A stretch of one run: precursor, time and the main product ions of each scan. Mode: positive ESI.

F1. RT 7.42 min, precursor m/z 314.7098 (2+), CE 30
57.071:138
61.011:56
69.071:69
71.086:140
75.027:55
77.006:43
85.102:90
86.097:999
87.101:47
93.038:42
117.074:80
199.181:78
289.159:73
402.249:345
403.253:71
515.329:321
516.333:70

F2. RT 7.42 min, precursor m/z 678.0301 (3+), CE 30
152.082:165
179.093:139
180.076:137
186.124:474
195.089:153
197.104:245
199.181:249
202.865:125
204.088:163
207.600:156
225.100:999
235.111:332
290.160:229
556.633:171
562.634:215
588.316:175
593.987:286
594.330:166
619.392:166
722.399:165
730.888:138
769.903:264
778.443:196
778.917:220
787.440:244
787.943:252
822.454:272
842.940:335
843.451:400
938.447:158
1049.509:272
1163.585:209

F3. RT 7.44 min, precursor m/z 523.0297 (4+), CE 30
149.573:298
152.057:303
153.288:279
173.129:678
186.122:718
186.305:259
217.100:383
225.096:999
255.673:254
280.539:283
290.160:336
299.208:373
318.690:325
395.203:281
572.795:586
573.302:479
581.806:610
641.580:339
727.359:300
727.880:319
787.943:383
938.447:447
987.635:310
1049.509:593
1050.510:345
1115.299:296
1162.607:321
1627.503:375
1805.908:339
1921.925:369

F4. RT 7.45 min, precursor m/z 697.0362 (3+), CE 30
173.129:178
186.125:434
197.104:116
199.181:140
217.100:218
225.097:999
290.160:201
302.160:110
320.174:115
523.307:146
562.305:106
562.634:171
594.000:122
594.330:192
594.660:108
721.902:176
722.399:152
730.907:118
778.443:130
778.917:221
779.433:145
787.419:228
787.943:252
821.962:119
822.454:120
834.440:135
842.963:228
843.451:180
843.962:133
877.509:100
1049.509:269
1050.510:168
1162.607:149
1163.585:150
1347.717:107
1454.725:120

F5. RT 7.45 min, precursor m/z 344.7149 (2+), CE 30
55.055:72
72.082:999
84.081:60
86.097:42
89.061:328
102.055:59
129.102:511
133.086:290
169.085:58
177.113:55
183.100:42
201.123:261
229.118:97
230.151:200
260.196:166
261.202:40
327.205:52
361.243:56
589.346:42

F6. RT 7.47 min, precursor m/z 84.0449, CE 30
55.055:38
56.050:183
71.952:11
84.045:999

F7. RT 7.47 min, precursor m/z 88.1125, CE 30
56.050:46
70.066:999
72.999:113

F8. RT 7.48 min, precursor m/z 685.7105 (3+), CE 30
199.181:205
226.118:84
230.078:72
438.162:83
455.186:235
456.934:109
495.293:78
570.849:171
571.341:122
571.821:98
628.871:77
648.901:101
662.905:70
675.897:108
676.397:97
676.881:72
733.425:104
733.934:148
741.938:100
742.437:97
783.452:100
790.403:108
790.888:107
797.454:412
797.960:313
798.452:79
854.477:98
855.473:97
855.972:85
903.491:135
903.980:145
912.000:999
912.496:982
912.993:463
913.497:238
1351.762:97

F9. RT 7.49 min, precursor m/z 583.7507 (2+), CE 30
84.045:98
86.097:999
87.056:193
88.040:108
97.728:162
101.071:88
115.602:94
136.076:867
146.667:100
165.055:183
182.082:377
186.088:128
187.072:279
214.118:102
229.115:114
237.086:167
262.073:205
276.135:85
279.100:220
288.081:135
296.125:112
312.051:117
522.117:110
551.917:338
586.237:114
722.675:130

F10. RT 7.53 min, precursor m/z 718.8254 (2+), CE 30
102.055:370
108.876:72
150.059:311
158.253:72
167.080:122
180.131:80
213.088:110
215.103:137
217.082:506
245.076:677
261.090:383
262.097:85
288.118:90
298.615:69
299.071:77
301.737:83
340.258:73
463.725:92
535.824:79
571.341:130
686.370:441
711.943:89
815.423:351
816.403:103
817.421:100
916.456:285
944.461:999
945.486:355
1015.546:358
1016.544:139
1043.505:177
1158.576:412
1159.530:232

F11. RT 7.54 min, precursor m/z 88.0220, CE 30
56.050:48
69.071:61
70.066:999
72.999:112

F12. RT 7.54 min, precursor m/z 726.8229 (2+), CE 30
102.055:101
129.102:64
149.027:80
166.053:999
213.088:331
245.077:137
259.077:135
277.086:461
295.093:111
305.080:72
309.753:59
346.125:77
374.105:111
381.671:64
392.107:78
410.121:120
439.365:66
519.300:64
578.797:78
686.373:328
735.502:69
815.408:190
916.456:235
944.455:645
945.439:251
946.460:75
1015.548:382
1016.513:186
1043.505:197
1044.529:153
1048.800:75
1086.547:117
1158.538:489
1159.551:282
1160.542:70
1287.584:152

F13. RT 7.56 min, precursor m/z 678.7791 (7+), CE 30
344.131:165
355.160:157
373.174:140
403.229:256
424.220:195
442.235:250
532.277:183
543.276:214
544.214:154
585.252:638
585.806:138
628.377:135
649.841:314
650.346:173
656.364:328
660.338:141
685.361:224
714.356:533
714.852:143
716.305:275
722.874:999
723.371:720
723.874:254
774.155:183
785.410:198
787.335:201
789.371:192
901.459:136
901.793:216
902.461:207
903.490:140
916.377:241
917.377:203
986.487:197
1042.514:248
1170.618:146

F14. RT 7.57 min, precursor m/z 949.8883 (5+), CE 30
355.159:205
403.229:257
722.873:328
723.371:217
789.367:274
819.436:209
819.679:194
826.426:291
826.689:204
907.463:202
916.370:189
977.521:283
977.842:227
993.521:198
1003.505:302
1025.513:228
1031.216:194
1031.521:284
1032.213:203
1042.508:259
1094.331:214
1094.572:317
1094.812:214
1101.576:301
1101.922:303
1102.242:205
1170.613:258
1281.646:227
1298.646:221
1360.710:259
1369.706:207
1444.725:999
1445.714:697
1446.754:236
1465.787:284
1466.265:233

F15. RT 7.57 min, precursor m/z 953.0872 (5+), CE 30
355.160:221
403.229:203
722.872:247
789.370:276
802.166:203
823.434:318
823.685:190
823.932:207
826.423:260
830.422:243
830.930:199
902.461:192
924.481:230
938.692:206
949.893:189
950.282:270
982.853:192
998.527:182
998.856:217
1003.513:193
1030.864:183
1031.203:228
1036.538:215
1042.510:311
1098.568:433
1098.844:188
1106.903:201
1107.249:331
1107.567:211
1170.620:294
1171.606:183
1298.644:230
1369.700:274
1444.727:999
1445.718:638
1446.759:204

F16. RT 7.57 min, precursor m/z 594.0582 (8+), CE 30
344.125:320
386.202:240
403.229:327
424.220:227
442.235:396
497.243:258
525.265:258
532.277:241
543.276:309
544.214:266
585.253:999
586.250:218
628.362:334
638.355:231
640.840:219
641.333:282
650.330:208
656.365:278
658.283:256
700.867:289
714.363:410
714.852:281
716.287:348
722.877:598
723.357:274
773.890:243
774.155:226
785.390:264
787.335:249
788.320:220
869.454:221
870.135:212
907.470:230
907.807:316
916.377:208
1032.562:226

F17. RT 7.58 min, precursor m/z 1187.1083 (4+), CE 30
355.159:268
403.229:294
585.252:236
1003.509:205
1025.513:183
1025.851:187
1031.521:277
1042.508:186
1101.575:311
1101.920:280
1102.235:210
1102.581:188
1170.611:287
1281.652:187
1298.645:232
1303.680:200
1351.710:201
1360.716:289
1361.176:203
1361.710:224
1369.707:199
1427.742:257
1444.726:999
1445.715:613
1446.755:313
1453.409:185
1458.731:478
1459.101:595
1459.418:497
1459.736:403
1465.255:235
1465.787:415
1466.259:314
1466.789:204
1654.874:312
1655.893:308

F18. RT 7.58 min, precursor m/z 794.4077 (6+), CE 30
355.160:280
403.229:321
532.277:278
585.255:260
643.309:294
656.365:237
685.358:500
685.855:255
714.363:316
722.875:999
723.373:668
723.875:423
773.400:225
773.640:366
777.640:236
777.903:402
785.410:247
789.365:476
823.439:330
827.939:398
828.437:367
828.934:225
830.430:239
874.460:263
885.477:274
907.133:219
912.809:315
913.466:543
932.365:350
956.144:245
956.817:222
977.527:222
1042.514:266
1170.600:360
1444.726:332
1445.716:244

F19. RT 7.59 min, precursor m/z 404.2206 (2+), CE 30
57.071:94
69.071:83
70.066:785
71.086:102
84.045:511
84.669:47
85.102:49
86.097:650
88.076:69
97.029:61
101.072:308
110.072:372
117.074:51
132.102:252
149.023:87
197.128:190
209.141:391
213.088:117
217.131:66
235.248:75
237.134:615
238.139:106
242.148:84
243.134:134
254.553:55
318.194:777
319.198:73
319.794:48
323.134:131
329.184:56
336.205:999
337.207:167
341.147:51
391.195:67
548.283:131
647.540:51

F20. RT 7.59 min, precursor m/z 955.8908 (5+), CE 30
355.160:252
357.177:502
585.252:587
602.283:274
643.309:220
685.361:224
722.859:303
723.375:223
768.891:226
789.371:222
825.932:218
935.509:223
949.893:436
950.282:248
976.513:229
1004.509:227
1025.175:208
1030.833:245
1033.790:237
1042.514:347
1043.505:209
1086.546:249
1091.078:286
1100.574:213
1100.920:256
1101.232:407
1170.608:554
1171.607:353
1243.649:295
1298.653:307
1369.709:321
1427.691:231
1444.724:933
1445.717:999
1446.759:441
1465.786:211

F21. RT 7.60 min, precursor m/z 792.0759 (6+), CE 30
355.160:348
403.228:385
532.271:273
544.214:301
585.243:281
643.306:340
656.365:327
714.361:480
722.872:999
723.371:929
723.872:344
769.402:312
769.635:356
773.903:500
774.154:379
774.395:310
787.314:296
789.368:619
798.402:280
819.440:281
827.935:434
828.432:503
901.486:276
901.786:411
902.116:302
902.452:348
907.465:407
907.805:454
916.371:570
950.469:305
1003.510:318
1042.509:371
1170.613:350
1239.615:325
1444.726:477
1445.705:310

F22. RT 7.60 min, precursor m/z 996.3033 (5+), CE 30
355.160:500
619.304:581
748.343:362
777.907:424
830.680:477
830.907:789
831.407:638
876.425:517
913.463:506
936.487:559
955.471:433
982.503:376
993.489:512
998.527:495
998.857:720
999.186:685
1005.446:704
1031.524:650
1036.538:445
1036.855:645
1037.211:896
1095.295:388
1101.232:387
1106.904:518
1107.253:801
1118.521:402
1136.583:463
1152.336:446
1152.855:587
1219.587:502
1220.597:369
1348.609:396
1555.738:437
1660.843:999
1661.780:934
1662.815:376

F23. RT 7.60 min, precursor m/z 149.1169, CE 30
55.935:372
84.961:809
105.936:999
111.024:403
123.946:239
125.003:263

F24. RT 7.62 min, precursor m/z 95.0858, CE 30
55.055:183
62.944:82
67.055:570
93.057:91
95.086:999

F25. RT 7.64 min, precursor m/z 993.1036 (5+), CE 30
355.160:458
826.180:336
830.902:628
831.405:650
916.376:340
932.477:346
935.971:408
936.482:602
936.976:368
945.025:400
950.505:426
950.810:410
972.503:364
972.905:426
977.517:606
977.846:427
989.919:545
990.289:571
1005.448:675
1031.517:524
1031.870:421
1101.588:715
1101.923:576
1102.238:336
1148.339:875
1148.597:455
1148.856:851
1149.114:486
1219.587:411
1351.668:521
1360.239:338
1465.786:394
1466.265:486
1660.816:999
1661.782:941
1662.815:428

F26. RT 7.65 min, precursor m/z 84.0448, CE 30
55.055:44
56.050:199
71.952:9
84.045:999

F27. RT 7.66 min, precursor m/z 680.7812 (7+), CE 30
355.160:233
417.247:233
424.220:146
442.236:294
543.276:236
544.214:170
546.291:224
585.248:634
587.261:144
635.534:198
640.840:200
649.843:228
650.346:217
656.364:306
676.848:150
685.363:269
685.853:301
716.287:205
721.368:213
721.883:195
729.875:999
730.380:648
730.885:370
769.640:187
773.910:196
785.406:272
786.392:211
787.334:182
803.396:182
901.819:165
902.127:183
907.496:194
916.362:311
917.377:161
1042.514:214
1170.618:154

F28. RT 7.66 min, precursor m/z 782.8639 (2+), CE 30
136.075:453
165.055:112
173.055:147
182.081:212
186.088:180
214.119:253
216.066:114
229.092:105
237.086:217
253.168:113
262.072:447
270.192:101
279.095:401
288.081:147
296.124:391
521.258:104
585.293:999
586.305:233
698.389:415
699.392:138
813.421:799
814.411:309
870.427:144
985.457:747
986.451:229
1042.474:292
1043.473:155
1142.531:323
1143.556:113
1170.540:877
1171.527:406
1172.558:152
1241.613:578
1242.601:348
1269.632:144
1384.635:191

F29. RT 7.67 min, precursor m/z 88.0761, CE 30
69.071:14
70.066:227
72.999:25
88.076:999

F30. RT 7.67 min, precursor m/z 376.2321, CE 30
56.996:419
60.024:477
169.085:999
326.689:448
357.002:379

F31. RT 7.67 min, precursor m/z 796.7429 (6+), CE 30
337.148:231
355.160:366
417.247:383
585.255:260
649.843:356
656.365:366
676.347:222
685.361:331
685.855:246
721.387:221
729.876:999
730.377:614
730.888:310
749.392:232
773.890:295
778.154:329
778.401:277
785.390:238
794.422:233
803.396:489
834.943:263
835.446:298
835.950:216
857.446:241
891.455:256
916.482:222
929.487:296
932.369:294
945.494:235
955.836:216
956.481:214
1031.178:228
1042.514:310
1170.618:339
1298.698:223
1458.733:384

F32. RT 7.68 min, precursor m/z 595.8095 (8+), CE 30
337.154:227
344.131:360
355.160:258
386.202:220
417.247:305
424.220:261
442.226:373
525.265:298
543.276:196
585.249:999
586.250:226
616.115:286
628.363:284
635.124:212
638.355:240
656.365:451
676.347:313
685.344:384
716.287:453
721.368:380
721.846:254
722.380:200
726.411:217
729.877:209
730.383:205
755.086:238
757.414:211
760.866:230
763.420:202
785.410:299
786.413:196
902.127:346
902.461:205
916.377:326
967.546:208
2755.914:222

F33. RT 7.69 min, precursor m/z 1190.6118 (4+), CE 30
355.160:360
417.246:325
585.250:250
1025.510:231
1025.852:230
1031.528:224
1031.867:256
1101.579:448
1101.924:324
1146.569:216
1168.872:221
1170.614:317
1280.651:207
1298.654:254
1351.706:245
1352.702:212
1360.715:328
1361.185:234
1361.708:278
1369.708:354
1433.746:264
1434.717:242
1458.731:999
1459.734:687
1460.738:286
1463.446:494
1464.083:605
1464.455:283
1464.774:210
1465.280:339
1465.788:438
1466.264:426
1466.796:244
1651.871:205
1668.889:290
1669.916:274

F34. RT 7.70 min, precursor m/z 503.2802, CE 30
89.060:58
160.060:999

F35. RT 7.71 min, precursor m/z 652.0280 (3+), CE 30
164.099:40
199.181:74
230.078:70
247.127:99
280.129:43
323.134:61
428.344:54
438.162:73
457.268:63
481.616:42
569.262:57
570.850:97
571.341:94
571.821:128
572.327:82
628.363:106
649.403:51
675.897:58
684.900:999
685.409:733
685.903:289
686.401:76
694.158:49
733.934:51
741.421:47
798.452:71
855.972:53
911.999:91
912.495:106
1351.762:72

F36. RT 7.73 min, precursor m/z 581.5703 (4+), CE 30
171.113:293
199.109:237
211.259:223
230.151:308
233.147:249
235.080:268
250.721:224
262.117:369
325.215:227
362.202:267
366.217:472
371.206:322
380.212:461
414.736:270
460.222:318
465.263:266
470.253:463
473.275:312
479.259:739
479.757:275
552.804:562
574.319:443
577.320:287
601.317:231
609.811:560
610.311:412
705.412:254
708.407:268
731.410:999
732.428:425
736.373:255
759.415:945
760.408:586
774.441:299
806.472:321
1006.596:503

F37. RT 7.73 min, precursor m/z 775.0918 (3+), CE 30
171.111:265
173.129:161
186.124:152
199.106:200
230.151:351
233.151:162
345.181:187
366.217:181
414.736:202
428.739:243
446.223:172
460.222:164
470.253:199
479.259:224
574.319:313
595.817:165
609.825:325
659.357:141
659.839:141
705.412:190
731.415:525
732.428:264
759.411:999
760.428:330
806.472:354
807.472:198
905.529:207
957.520:225
1006.594:532
1007.566:269
1077.567:144
1104.567:144
1105.613:153
1218.618:196
1219.668:147
1220.679:179

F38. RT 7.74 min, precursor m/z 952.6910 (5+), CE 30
355.160:305
729.878:349
730.381:289
773.904:277
803.391:288
819.439:291
819.930:267
826.429:351
826.667:399
826.933:244
950.504:266
977.182:239
977.522:409
977.841:273
993.507:291
1025.523:296
1031.532:353
1031.866:261
1032.223:239
1042.514:339
1097.843:275
1098.084:260
1098.326:250
1101.578:447
1101.898:290
1170.607:386
1280.649:312
1281.644:275
1298.648:320
1351.727:291
1360.726:302
1369.702:296
1458.730:999
1459.742:694
1460.747:354
1465.781:335

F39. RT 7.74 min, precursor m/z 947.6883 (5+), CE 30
519.286:285
530.195:211
776.384:287
787.898:469
788.400:368
886.367:261
905.444:521
906.427:192
944.500:299
944.693:248
944.886:229
947.702:312
952.003:211
952.505:247
1016.540:198
1018.510:234
1091.076:216
1091.316:284
1091.555:271
1091.829:208
1095.327:420
1095.568:942
1095.809:999
1096.084:969
1096.325:689
1096.566:376
1119.579:342
1120.574:218
1222.661:201
1246.355:272
1246.648:245
1246.982:223
1248.609:318
1310.672:195
1574.827:512
1575.832:416

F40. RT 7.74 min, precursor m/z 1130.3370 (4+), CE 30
339.165:109
679.859:162
903.488:110
1032.527:173
1054.554:133
1126.330:133
1126.581:126
1202.632:154
1266.169:120
1266.671:178
1267.180:112
1274.018:156
1274.363:155
1274.708:125
1317.723:109
1318.041:144
1318.359:143
1330.707:151
1358.717:966
1359.715:699
1360.712:296
1382.391:118
1382.733:259
1383.074:192
1383.416:155
1387.289:144
1388.064:273
1388.407:826
1388.751:999
1389.045:806
1389.389:604
1389.733:301
1390.077:123
1402.749:142
1403.244:226
1403.744:152

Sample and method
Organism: Homo sapiens
Acquired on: Agilent 6545 QTOF
Preparation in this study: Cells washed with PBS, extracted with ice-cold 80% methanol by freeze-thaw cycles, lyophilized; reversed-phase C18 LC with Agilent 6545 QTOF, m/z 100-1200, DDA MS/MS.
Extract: 80% methanol
Strain: MDA-MB-231
Material: breast cancer cells
Genotype: KDM2B knockdown (shKDM2B)
Sample: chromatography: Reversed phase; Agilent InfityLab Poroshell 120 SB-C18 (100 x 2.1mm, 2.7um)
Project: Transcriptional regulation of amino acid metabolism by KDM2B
